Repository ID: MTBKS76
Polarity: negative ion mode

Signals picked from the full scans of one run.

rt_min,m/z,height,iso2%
19.98,967.489,2.1e3,-
19.98,1050.298,1.5e3,-
20.01,483.084,1.1e4,-
20.01,399.094,1.0e4,-
20.01,377.107,9.7e3,-
20.01,485.081,8.0e3,13
20.01,595.041,8.0e3,56
20.01,702.200,7.2e3,-
20.01,612.225,6.9e3,-
20.01,299.091,3.0e3,-
20.01,551.072,2.2e3,-
20.01,568.198,1.7e3,-
20.05,573.059,1.1e4,64
20.05,176.544,6.1e3,-
20.05,489.064,5.0e3,-
20.05,463.147,3.7e3,-
20.05,483.046,3.5e3,-
20.05,411.047,3.1e3,-
20.05,335.135,3.1e3,-
20.05,117.697,2.8e3,-
20.05,404.150,2.5e3,-
20.05,551.035,2.3e3,-
20.05,437.042,1.7e3,-
20.05,557.051,1.7e3,-
20.09,515.142,2.8e3,-
20.16,423.061,1.0e4,-
20.16,359.135,5.1e3,-
20.16,445.043,2.5e3,-
20.16,406.209,1.9e3,-
20.21,226.979,1.6e3,-
20.25,219.966,2.1e3,-
20.25,403.162,2.1e3,-
20.33,385.115,1.1e4,-
20.33,453.102,4.9e3,-
20.33,605.086,4.3e3,-
20.33,607.082,2.7e3,-
20.33,633.235,2.1e3,-
20.33,499.108,1.8e3,-
20.33,421.091,1.6e3,-
20.37,225.062,2.1e3,-
